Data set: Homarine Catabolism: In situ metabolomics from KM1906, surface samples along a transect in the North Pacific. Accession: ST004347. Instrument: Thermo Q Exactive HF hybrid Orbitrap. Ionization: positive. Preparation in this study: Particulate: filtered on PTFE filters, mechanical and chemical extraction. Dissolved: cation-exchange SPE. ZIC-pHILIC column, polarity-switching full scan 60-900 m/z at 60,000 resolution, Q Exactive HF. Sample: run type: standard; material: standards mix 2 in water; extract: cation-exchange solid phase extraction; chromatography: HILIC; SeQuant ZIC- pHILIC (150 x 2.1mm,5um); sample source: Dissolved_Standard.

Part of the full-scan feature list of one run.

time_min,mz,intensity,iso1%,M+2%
5.67,208.127,4.1e4,-,-
5.67,128.067,3.9e4,-,-
5.67,590.011,2.9e4,-,-
5.67,159.157,2.5e4,-,-
5.68,257.153,6.8e4,-,-
5.68,131.162,6.6e4,-,-
5.68,253.131,4.3e4,-,-
5.68,230.085,2.8e4,-,-
5.70,337.055,2.8e4,-,-
5.70,202.180,2.6e4,-,-
5.71,156.991,2.4e4,-,-
5.71,354.099,2.0e4,-,-
5.73,252.122,1.2e5,-,-
5.73,69.045,4.2e4,-,-
5.73,227.252,4.2e4,-,-
5.74,376.047,1.0e5,-,-
5.74,167.093,7.8e4,-,-
5.74,336.326,6.0e4,-,-
5.74,85.029,2.2e4,-,-
5.76,479.142,5.8e4,-,-
5.76,312.229,2.3e4,-,-
5.76,273.253,2.0e4,-,-
5.77,113.035,5.4e4,-,-
5.77,457.069,3.5e4,-,-
5.77,164.136,3.1e4,-,-
5.77,125.993,3.1e4,-,-
5.77,244.263,2.9e4,-,-
5.77,355.934,2.9e4,-,-
5.77,286.212,2.7e4,-,-
5.79,118.123,4.0e4,-,-
5.79,157.170,3.5e4,-,-
5.79,126.128,2.4e4,-,-
5.80,108.056,1.6e5,-,-
5.80,134.063,6.9e4,-,-
5.80,337.154,4.9e4,-,-
5.80,149.052,4.7e4,-,-
5.80,125.991,4.5e4,-,-
5.80,273.107,4.0e4,-,-
5.80,288.290,2.9e4,-,-
5.80,130.065,2.5e4,-,-
